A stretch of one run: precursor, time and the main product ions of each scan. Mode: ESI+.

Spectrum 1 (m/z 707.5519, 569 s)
| m/z | rel. int. |
|---|---|
| 115.111 | 6 |
| 117.089 | 3 |
| 173.150 | 6 |
| 365.134 | 11 |
| 386.293 | 2 |
| 495.265 | 2 |
| 695.488 | 2 |
| 695.974 | 2 |
| 696.544 | 2 |
| 699.031 | 6 |
| 699.542 | 4 |
| 700.046 | 2 |
| 703.995 | 12 |
| 704.495 | 22 |
| 705.003 | 13 |
| 705.500 | 5 |
| 705.988 | 2 |
| 707.545 | 100 |

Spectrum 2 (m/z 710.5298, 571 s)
| m/z | rel. int. |
|---|---|
| 115.112 | 8 |
| 117.091 | 3 |
| 173.154 | 5 |
| 289.243 | 4 |
| 347.273 | 4 |
| 365.135 | 7 |
| 495.274 | 4 |
| 551.334 | 4 |
| 699.526 | 3 |
| 706.467 | 7 |
| 706.974 | 4 |
| 707.482 | 6 |
| 707.546 | 81 |
| 707.969 | 3 |
| 708.047 | 100 |
| 708.477 | 5 |
| 708.547 | 31 |
| 710.527 | 42 |

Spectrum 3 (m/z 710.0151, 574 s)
| m/z | rel. int. |
|---|---|
| 115.113 | 7 |
| 141.114 | 7 |
| 173.150 | 6 |
| 253.863 | 4 |
| 365.134 | 24 |
| 366.137 | 11 |
| 496.250 | 5 |
| 551.310 | 5 |
| 663.456 | 5 |
| 686.521 | 4 |
| 699.037 | 7 |
| 706.475 | 15 |
| 706.974 | 14 |
| 707.461 | 6 |
| 707.544 | 93 |
| 707.633 | 4 |
| 708.049 | 100 |
| 710.025 | 56 |

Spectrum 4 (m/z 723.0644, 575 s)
| m/z | rel. int. |
|---|---|
| 129.992 | 28 |
| 173.149 | 24 |
| 177.088 | 27 |
| 233.171 | 24 |
| 247.198 | 32 |
| 283.267 | 32 |
| 337.104 | 27 |
| 341.144 | 28 |
| 472.118 | 26 |
| 531.729 | 35 |
| 589.662 | 27 |
| 683.986 | 30 |
| 714.024 | 51 |
| 719.857 | 29 |
| 719.913 | 27 |
| 720.222 | 29 |
| 721.313 | 100 |
| 721.526 | 85 |

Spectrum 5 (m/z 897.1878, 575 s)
| m/z | rel. int. |
|---|---|
| 115.108 | 12 |
| 117.088 | 32 |
| 174.156 | 11 |
| 175.131 | 22 |
| 231.196 | 18 |
| 232.196 | 11 |
| 241.205 | 11 |
| 269.711 | 14 |
| 289.226 | 11 |
| 335.115 | 11 |
| 380.290 | 11 |
| 698.476 | 11 |
| 816.463 | 14 |
| 851.560 | 11 |
| 870.937 | 12 |
| 884.177 | 13 |
| 895.272 | 13 |
| 897.175 | 100 |

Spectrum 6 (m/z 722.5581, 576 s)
| m/z | rel. int. |
|---|---|
| 117.088 | 5 |
| 137.130 | 5 |
| 174.155 | 6 |
| 177.117 | 5 |
| 218.069 | 5 |
| 219.059 | 5 |
| 231.193 | 5 |
| 298.740 | 5 |
| 328.257 | 5 |
| 381.116 | 7 |
| 591.436 | 5 |
| 594.680 | 6 |
| 714.040 | 13 |
| 714.543 | 5 |
| 719.885 | 10 |
| 720.207 | 5 |
| 720.746 | 8 |
| 722.553 | 100 |

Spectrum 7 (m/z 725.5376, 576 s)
| m/z | rel. int. |
|---|---|
| 115.112 | 29 |
| 117.088 | 9 |
| 173.153 | 26 |
| 175.134 | 16 |
| 231.189 | 11 |
| 298.738 | 9 |
| 390.254 | 9 |
| 412.275 | 9 |
| 429.277 | 10 |
| 612.410 | 10 |
| 706.499 | 9 |
| 714.052 | 9 |
| 722.549 | 77 |
| 722.632 | 9 |
| 723.051 | 100 |
| 723.357 | 12 |
| 723.554 | 56 |
| 725.532 | 94 |

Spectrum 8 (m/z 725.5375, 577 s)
| m/z | rel. int. |
|---|---|
| 115.110 | 21 |
| 117.088 | 6 |
| 173.154 | 20 |
| 175.130 | 9 |
| 233.171 | 7 |
| 301.218 | 7 |
| 365.130 | 8 |
| 429.283 | 6 |
| 503.358 | 6 |
| 564.373 | 7 |
| 714.035 | 10 |
| 714.543 | 24 |
| 722.322 | 6 |
| 722.552 | 100 |
| 722.839 | 7 |
| 723.055 | 82 |
| 723.557 | 58 |
| 725.532 | 68 |

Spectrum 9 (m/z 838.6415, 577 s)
| m/z | rel. int. |
|---|---|
| 115.111 | 16 |
| 118.102 | 10 |
| 173.153 | 40 |
| 231.196 | 24 |
| 233.173 | 18 |
| 250.162 | 9 |
| 313.196 | 12 |
| 597.472 | 9 |
| 599.802 | 9 |
| 600.450 | 11 |
| 641.471 | 9 |
| 667.692 | 9 |
| 776.485 | 8 |
| 830.901 | 8 |
| 835.938 | 9 |
| 836.601 | 8 |
| 836.993 | 15 |
| 838.631 | 100 |

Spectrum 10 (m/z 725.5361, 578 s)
| m/z | rel. int. |
|---|---|
| 115.111 | 12 |
| 117.090 | 10 |
| 159.138 | 6 |
| 173.153 | 14 |
| 174.154 | 3 |
| 231.196 | 11 |
| 233.174 | 11 |
| 289.238 | 3 |
| 291.225 | 3 |
| 387.276 | 3 |
| 714.039 | 7 |
| 714.532 | 4 |
| 717.017 | 5 |
| 722.553 | 99 |
| 723.053 | 100 |
| 723.559 | 53 |
| 723.779 | 3 |
| 725.533 | 77 |

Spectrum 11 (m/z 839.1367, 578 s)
| m/z | rel. int. |
|---|---|
| 97.106 | 10 |
| 101.093 | 10 |
| 173.154 | 15 |
| 175.135 | 12 |
| 185.135 | 11 |
| 231.194 | 22 |
| 233.179 | 16 |
| 269.715 | 10 |
| 291.879 | 12 |
| 299.234 | 12 |
| 313.202 | 10 |
| 347.301 | 12 |
| 369.282 | 12 |
| 425.320 | 10 |
| 558.875 | 10 |
| 830.113 | 13 |
| 837.547 | 15 |
| 839.139 | 100 |

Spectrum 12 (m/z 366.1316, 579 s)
| m/z | rel. int. |
|---|---|
| 163.074 | 100 |
| 243.100 | 100 |
| 291.166 | 86 |
| 327.711 | 86 |

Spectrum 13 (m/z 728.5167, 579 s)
| m/z | rel. int. |
|---|---|
| 115.110 | 11 |
| 117.089 | 4 |
| 173.152 | 11 |
| 184.131 | 4 |
| 243.172 | 4 |
| 272.698 | 4 |
| 369.259 | 5 |
| 425.335 | 4 |
| 427.301 | 4 |
| 716.513 | 3 |
| 725.028 | 60 |
| 725.531 | 100 |
| 725.961 | 6 |
| 726.033 | 48 |
| 726.537 | 18 |
| 726.633 | 5 |
| 726.741 | 4 |
| 728.512 | 19 |

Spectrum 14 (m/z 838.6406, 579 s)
| m/z | rel. int. |
|---|---|
| 115.113 | 8 |
| 117.091 | 27 |
| 173.129 | 7 |
| 173.153 | 25 |
| 174.127 | 9 |
| 175.132 | 8 |
| 181.154 | 8 |
| 231.193 | 9 |
| 232.198 | 9 |
| 233.172 | 12 |
| 251.191 | 7 |
| 291.071 | 7 |
| 311.220 | 7 |
| 421.381 | 7 |
| 519.302 | 7 |
| 835.355 | 7 |
| 835.961 | 7 |
| 838.636 | 100 |

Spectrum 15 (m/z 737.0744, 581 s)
| m/z | rel. int. |
|---|---|
| 115.073 | 11 |
| 115.112 | 8 |
| 117.087 | 8 |
| 173.154 | 11 |
| 175.130 | 6 |
| 294.029 | 6 |
| 309.196 | 7 |
| 482.342 | 7 |
| 543.392 | 8 |
| 671.570 | 7 |
| 728.544 | 9 |
| 733.014 | 12 |
| 733.075 | 9 |
| 733.509 | 12 |
| 734.019 | 21 |
| 734.523 | 8 |
| 735.497 | 27 |
| 737.068 | 100 |

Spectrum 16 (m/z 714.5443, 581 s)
| m/z | rel. int. |
|---|---|
| 115.110 | 15 |
| 173.152 | 69 |
| 174.156 | 12 |
| 175.133 | 12 |
| 231.194 | 23 |
| 233.173 | 17 |
| 269.716 | 19 |
| 272.195 | 10 |
| 289.233 | 10 |
| 298.739 | 11 |
| 309.233 | 8 |
| 327.761 | 12 |
| 328.262 | 9 |
| 330.236 | 10 |
| 356.782 | 15 |
| 365.781 | 7 |
| 385.801 | 10 |
| 714.536 | 100 |

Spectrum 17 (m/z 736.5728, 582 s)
| m/z | rel. int. |
|---|---|
| 115.110 | 6 |
| 173.153 | 7 |
| 231.193 | 5 |
| 291.895 | 4 |
| 297.269 | 4 |
| 313.250 | 4 |
| 342.780 | 4 |
| 365.136 | 5 |
| 503.295 | 4 |
| 715.062 | 4 |
| 728.540 | 4 |
| 732.671 | 4 |
| 733.012 | 15 |
| 733.139 | 7 |
| 733.513 | 12 |
| 734.010 | 9 |
| 734.523 | 9 |
| 736.569 | 100 |

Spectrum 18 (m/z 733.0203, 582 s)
| m/z | rel. int. |
|---|---|
| 115.110 | 12 |
| 117.090 | 11 |
| 122.076 | 12 |
| 157.120 | 12 |
| 173.152 | 20 |
| 251.156 | 12 |
| 288.957 | 12 |
| 326.883 | 14 |
| 537.757 | 11 |
| 725.531 | 12 |
| 728.503 | 23 |
| 729.008 | 45 |
| 729.214 | 11 |
| 729.510 | 15 |
| 730.008 | 23 |
| 730.059 | 17 |
| 730.538 | 24 |
| 733.013 | 100 |

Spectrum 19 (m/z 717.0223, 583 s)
| m/z | rel. int. |
|---|---|
| 115.110 | 32 |
| 117.090 | 37 |
| 173.153 | 100 |
| 175.129 | 18 |
| 231.195 | 38 |
| 233.174 | 25 |
| 243.177 | 12 |
| 269.716 | 13 |
| 270.720 | 18 |
| 289.234 | 17 |
| 298.739 | 38 |
| 299.238 | 15 |
| 327.763 | 17 |
| 356.778 | 14 |
| 405.320 | 13 |
| 714.038 | 94 |
| 714.536 | 72 |
| 715.044 | 54 |

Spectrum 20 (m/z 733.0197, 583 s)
| m/z | rel. int. |
|---|---|
| 115.112 | 18 |
| 117.091 | 11 |
| 173.150 | 9 |
| 231.197 | 9 |
| 241.224 | 10 |
| 273.186 | 10 |
| 390.273 | 9 |
| 640.654 | 9 |
| 728.023 | 17 |
| 728.503 | 19 |
| 729.011 | 49 |
| 729.338 | 11 |
| 729.511 | 21 |
| 730.011 | 28 |
| 730.176 | 11 |
| 730.317 | 10 |
| 730.676 | 10 |
| 733.016 | 100 |

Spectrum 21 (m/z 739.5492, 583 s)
| m/z | rel. int. |
|---|---|
| 115.112 | 9 |
| 117.090 | 8 |
| 173.151 | 10 |
| 215.154 | 5 |
| 231.199 | 7 |
| 335.877 | 5 |
| 728.045 | 11 |
| 735.497 | 7 |
| 735.994 | 21 |
| 736.498 | 10 |
| 736.565 | 100 |
| 736.992 | 12 |
| 737.068 | 82 |
| 737.236 | 5 |
| 737.567 | 55 |
| 737.670 | 7 |
| 737.769 | 5 |
| 739.547 | 34 |

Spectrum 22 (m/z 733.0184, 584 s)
| m/z | rel. int. |
|---|---|
| 97.058 | 4 |
| 101.097 | 4 |
| 115.111 | 6 |
| 159.137 | 4 |
| 173.152 | 9 |
| 206.220 | 5 |
| 360.785 | 4 |
| 565.170 | 4 |
| 711.048 | 5 |
| 728.052 | 6 |
| 728.504 | 4 |
| 728.577 | 7 |
| 729.010 | 26 |
| 729.514 | 20 |
| 729.611 | 4 |
| 730.013 | 11 |
| 730.534 | 13 |
| 733.013 | 100 |

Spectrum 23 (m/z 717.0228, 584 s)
| m/z | rel. int. |
|---|---|
| 115.110 | 22 |
| 117.090 | 19 |
| 173.151 | 43 |
| 175.130 | 12 |
| 231.192 | 43 |
| 233.175 | 13 |
| 269.716 | 25 |
| 270.218 | 9 |
| 272.189 | 10 |
| 289.238 | 14 |
| 298.741 | 15 |
| 330.240 | 12 |
| 385.802 | 12 |
| 443.848 | 14 |
| 714.039 | 96 |
| 714.534 | 100 |
| 715.037 | 47 |
| 717.017 | 26 |

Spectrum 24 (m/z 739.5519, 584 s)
| m/z | rel. int. |
|---|---|
| 115.112 | 16 |
| 117.088 | 7 |
| 173.152 | 14 |
| 175.131 | 4 |
| 231.191 | 5 |
| 289.234 | 4 |
| 714.057 | 5 |
| 728.039 | 4 |
| 735.490 | 8 |
| 735.996 | 15 |
| 736.492 | 14 |
| 736.563 | 64 |
| 736.674 | 5 |
| 737.065 | 100 |
| 737.572 | 29 |
| 737.739 | 6 |
| 737.923 | 4 |
| 739.544 | 25 |

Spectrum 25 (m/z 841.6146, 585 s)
| m/z | rel. int. |
|---|---|
| 115.112 | 21 |
| 117.091 | 15 |
| 173.152 | 24 |
| 174.155 | 11 |
| 175.135 | 9 |
| 231.195 | 8 |
| 233.173 | 11 |
| 283.187 | 8 |
| 327.764 | 9 |
| 472.775 | 7 |
| 487.325 | 8 |
| 679.453 | 9 |
| 727.510 | 15 |
| 728.502 | 7 |
| 838.638 | 100 |
| 839.140 | 95 |
| 839.639 | 63 |
| 841.609 | 83 |

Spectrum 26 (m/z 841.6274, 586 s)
| m/z | rel. int. |
|---|---|
| 115.111 | 23 |
| 117.089 | 16 |
| 173.151 | 30 |
| 231.195 | 17 |
| 233.172 | 10 |
| 265.963 | 10 |
| 269.714 | 11 |
| 290.711 | 8 |
| 348.276 | 10 |
| 485.340 | 10 |
| 727.504 | 13 |
| 837.959 | 9 |
| 838.635 | 80 |
| 838.851 | 10 |
| 839.135 | 100 |
| 839.362 | 12 |
| 839.638 | 52 |
| 841.621 | 62 |

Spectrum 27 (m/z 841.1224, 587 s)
| m/z | rel. int. |
|---|---|
| 101.095 | 5 |
| 115.112 | 7 |
| 117.088 | 11 |
| 117.117 | 5 |
| 173.153 | 17 |
| 175.132 | 7 |
| 197.111 | 4 |
| 231.186 | 8 |
| 233.172 | 7 |
| 311.213 | 7 |
| 357.918 | 5 |
| 365.146 | 4 |
| 482.395 | 5 |
| 487.320 | 5 |
| 837.610 | 6 |
| 838.642 | 56 |
| 839.136 | 100 |
| 841.115 | 46 |

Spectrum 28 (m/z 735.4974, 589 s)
| m/z | rel. int. |
|---|---|
| 115.109 | 24 |
| 117.092 | 24 |
| 135.001 | 14 |
| 173.154 | 23 |
| 174.155 | 18 |
| 277.893 | 14 |
| 289.228 | 16 |
| 309.227 | 16 |
| 430.914 | 18 |
| 477.173 | 15 |
| 639.946 | 18 |
| 672.931 | 23 |
| 701.586 | 15 |
| 713.984 | 15 |
| 728.544 | 21 |
| 733.018 | 81 |
| 733.524 | 85 |
| 735.495 | 100 |

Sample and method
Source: Homo sapiens
MS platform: maXis
This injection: material: skin swab
Data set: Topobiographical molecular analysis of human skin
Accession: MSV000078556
